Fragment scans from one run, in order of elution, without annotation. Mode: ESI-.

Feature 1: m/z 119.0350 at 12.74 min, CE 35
- 59.014: 100

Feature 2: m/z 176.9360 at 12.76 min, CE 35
- 78.959: 100

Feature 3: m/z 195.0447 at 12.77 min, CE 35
- 42.009: 4
- 59.047: 4
- 60.053: 16
- 61.059: 12
- 68.025: 4
- 78.959: 98
- 87.042: 13
- 88.015: 36
- 88.048: 38
- 89.021: 73
- 89.054: 17
- 90.027: 13
- 96.969: 100
- 112.015: 23
- 113.021: 59
- 114.027: 41

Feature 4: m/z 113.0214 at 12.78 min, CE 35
- 68.995: 100

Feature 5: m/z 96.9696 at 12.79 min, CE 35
- 78.959: 100
- 96.969: 6

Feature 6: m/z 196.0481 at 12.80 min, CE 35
- 42.009: 10
- 60.053: 15
- 61.057: 15
- 61.059: 11
- 62.063: 11
- 69.028: 6
- 78.959: 23
- 80.965: 10
- 87.042: 13
- 88.015: 38
- 88.045: 18
- 88.048: 32
- 89.018: 36
- 89.021: 93
- 89.051: 58
- 89.054: 14
- 90.024: 88
- 90.027: 12
- 90.058: 30
- 91.031: 15
- 96.970: 8
- 97.974: 7
- 112.015: 8
- 113.018: 36
- 113.021: 18
- 114.024: 100
- 115.031: 72
- 196.048: 11

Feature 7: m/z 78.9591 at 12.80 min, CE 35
- 62.964: 6
- 78.959: 100

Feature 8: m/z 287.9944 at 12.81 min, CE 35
- 59.014: 100
- 96.969: 7

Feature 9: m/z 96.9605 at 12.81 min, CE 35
- 78.959: 100
- 96.960: 7

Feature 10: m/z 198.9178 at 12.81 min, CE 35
- 78.959: 100

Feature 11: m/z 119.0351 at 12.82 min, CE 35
- 59.014: 100

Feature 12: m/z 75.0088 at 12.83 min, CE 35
- 41.304: 6
- 43.226: 6
- 50.843: 6
- 56.334: 6
- 57.076: 7
- 58.770: 7
- 66.364: 6
- 69.450: 8
- 72.195: 6
- 72.743: 7
- 75.008: 100

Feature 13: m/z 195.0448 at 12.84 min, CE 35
- 42.009: 6
- 59.047: 5
- 60.053: 21
- 61.059: 16
- 67.019: 5
- 68.025: 5
- 78.959: 80
- 87.042: 18
- 88.015: 46
- 88.048: 52
- 89.021: 100
- 89.054: 23
- 90.027: 17
- 96.960: 23
- 96.969: 85
- 112.015: 32
- 113.021: 81
- 114.027: 56
- 195.045: 4

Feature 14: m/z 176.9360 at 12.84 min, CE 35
- 78.959: 100

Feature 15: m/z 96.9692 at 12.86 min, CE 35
- 78.959: 100
- 79.957: 44

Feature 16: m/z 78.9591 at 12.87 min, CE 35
- 50.727: 1
- 60.017: 1
- 62.964: 4
- 78.959: 100

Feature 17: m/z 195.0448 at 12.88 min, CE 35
- 60.053: 17
- 61.056: 17
- 61.059: 15
- 62.063: 12
- 70.035: 7
- 78.959: 21
- 80.965: 20
- 87.042: 9
- 88.015: 42
- 88.045: 20
- 88.048: 35
- 89.018: 43
- 89.021: 92
- 89.051: 53
- 89.055: 12
- 90.024: 85
- 90.027: 15
- 90.058: 30
- 91.031: 18
- 96.960: 41
- 97.959: 30
- 98.956: 24
- 112.015: 12
- 113.018: 36
- 113.021: 16
- 114.024: 100
- 115.031: 88
- 133.041: 8

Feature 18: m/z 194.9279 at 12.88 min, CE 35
- 60.053: 12
- 61.059: 10
- 78.959: 25
- 87.042: 11
- 88.015: 29
- 88.048: 31
- 89.021: 60
- 89.054: 15
- 90.027: 10
- 96.960: 100
- 96.969: 26
- 112.015: 20
- 113.021: 50
- 114.027: 34

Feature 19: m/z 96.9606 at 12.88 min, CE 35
- 78.959: 87
- 79.957: 58
- 96.960: 100

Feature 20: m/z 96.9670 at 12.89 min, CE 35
- 78.959: 100
- 79.957: 68

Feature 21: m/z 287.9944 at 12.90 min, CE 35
- 59.014: 100

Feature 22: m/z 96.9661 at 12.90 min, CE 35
- 78.959: 100
- 79.957: 65

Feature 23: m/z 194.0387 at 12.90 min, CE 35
- 78.959: 20
- 87.042: 13
- 88.015: 20
- 88.048: 10
- 89.021: 17
- 96.960: 100
- 96.969: 16
- 112.015: 17
- 113.021: 22

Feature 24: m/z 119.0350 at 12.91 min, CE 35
- 59.014: 100

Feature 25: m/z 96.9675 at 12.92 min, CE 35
- 78.959: 100
- 79.957: 48

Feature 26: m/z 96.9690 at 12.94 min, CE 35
- 78.959: 100
- 79.957: 29
- 96.969: 6

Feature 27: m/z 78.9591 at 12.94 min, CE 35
- 62.964: 5
- 78.959: 100

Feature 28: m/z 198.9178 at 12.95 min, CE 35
- 78.959: 100

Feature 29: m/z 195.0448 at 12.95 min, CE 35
- 42.009: 5
- 44.025: 4
- 59.047: 5
- 60.053: 20
- 61.059: 15
- 67.019: 5
- 68.025: 5
- 78.959: 50
- 87.042: 17
- 88.015: 46
- 88.048: 50
- 89.021: 100
- 89.054: 23
- 90.027: 17
- 96.960: 23
- 96.969: 49
- 112.015: 31
- 113.021: 78
- 114.027: 56
- 195.045: 4

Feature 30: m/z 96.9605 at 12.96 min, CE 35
- 78.959: 100
- 79.957: 20
- 96.960: 34

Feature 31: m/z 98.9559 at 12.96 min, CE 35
- 41.998: 6
- 55.019: 3
- 78.959: 13
- 78.965: 78
- 79.957: 3
- 80.963: 43
- 81.953: 59
- 96.976: 26
- 98.956: 100

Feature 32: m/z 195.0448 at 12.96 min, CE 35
- 44.025: 5
- 45.028: 5
- 46.035: 5
- 59.047: 7
- 60.053: 18
- 61.056: 16
- 61.059: 14
- 62.063: 13
- 68.022: 6
- 78.959: 18
- 87.042: 8
- 88.012: 5
- 88.015: 40
- 88.045: 15
- 88.048: 27
- 89.018: 43
- 89.021: 77
- 89.051: 50
- 89.054: 15
- 90.024: 68
- 90.027: 12
- 90.058: 24
- 91.031: 10
- 112.015: 7
- 113.018: 36
- 113.022: 7
- 114.024: 100
- 115.031: 64

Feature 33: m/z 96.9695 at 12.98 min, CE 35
- 78.959: 100
- 79.957: 17
- 96.969: 6

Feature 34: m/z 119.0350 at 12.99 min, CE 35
- 59.014: 100

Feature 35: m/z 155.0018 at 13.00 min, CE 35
- 59.014: 100
- 78.959: 7

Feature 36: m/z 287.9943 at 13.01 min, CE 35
- 59.014: 100

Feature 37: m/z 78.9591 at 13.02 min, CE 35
- 61.018: 1
- 62.964: 4
- 78.959: 100

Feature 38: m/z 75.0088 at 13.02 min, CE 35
- 48.936: 7
- 50.727: 7
- 57.688: 7
- 69.292: 7
- 75.008: 100

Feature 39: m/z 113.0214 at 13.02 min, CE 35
- 68.995: 100

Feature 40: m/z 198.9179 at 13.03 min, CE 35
- 78.959: 100

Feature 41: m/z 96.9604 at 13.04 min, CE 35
- 78.959: 100
- 79.957: 14
- 96.960: 25

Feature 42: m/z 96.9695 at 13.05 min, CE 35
- 78.959: 100
- 79.957: 13
- 96.969: 7

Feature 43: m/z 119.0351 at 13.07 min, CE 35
- 59.014: 100

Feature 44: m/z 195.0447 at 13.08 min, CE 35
- 59.047: 8
- 60.053: 14
- 61.057: 14
- 61.059: 12
- 62.063: 14
- 68.022: 4
- 69.028: 8
- 70.035: 6
- 78.959: 12
- 87.042: 11
- 88.015: 43
- 88.045: 23
- 88.048: 32
- 89.018: 41
- 89.021: 86
- 89.051: 65
- 89.054: 13
- 90.024: 75
- 90.027: 13
- 90.058: 23
- 91.031: 14
- 112.015: 12
- 113.018: 39
- 113.022: 6
- 114.024: 100
- 115.031: 67
- 133.041: 7

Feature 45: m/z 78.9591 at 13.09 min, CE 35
- 59.014: 1
- 61.018: 1
- 62.964: 4
- 78.959: 100

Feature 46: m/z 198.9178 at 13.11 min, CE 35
- 78.959: 100

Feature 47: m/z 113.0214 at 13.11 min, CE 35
- 68.996: 100

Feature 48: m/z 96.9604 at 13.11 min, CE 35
- 78.959: 100
- 79.957: 10
- 96.960: 16

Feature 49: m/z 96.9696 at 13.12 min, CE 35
- 78.959: 100
- 79.957: 9
- 96.969: 6

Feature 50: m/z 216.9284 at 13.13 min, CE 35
- 59.014: 100
- 78.959: 50
- 96.960: 10
- 96.969: 55
- 174.992: 6

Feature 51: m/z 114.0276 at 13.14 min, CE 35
- 41.998: 59
- 42.009: 58
- 42.043: 21
- 67.019: 23
- 68.995: 100
- 69.999: 73
- 79.987: 13
- 114.027: 53

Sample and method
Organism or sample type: Homo sapiens
Acquired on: Thermo Orbitrap Fusion Lumos Tribrid
Study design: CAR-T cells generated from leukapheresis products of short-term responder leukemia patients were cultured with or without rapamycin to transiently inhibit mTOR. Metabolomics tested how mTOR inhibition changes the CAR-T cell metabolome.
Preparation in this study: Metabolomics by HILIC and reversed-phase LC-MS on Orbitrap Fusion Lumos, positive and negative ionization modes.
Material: CAR-T cells
Treatment: untreated control
Health: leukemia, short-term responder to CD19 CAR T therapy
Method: HILIC negative mode
Title: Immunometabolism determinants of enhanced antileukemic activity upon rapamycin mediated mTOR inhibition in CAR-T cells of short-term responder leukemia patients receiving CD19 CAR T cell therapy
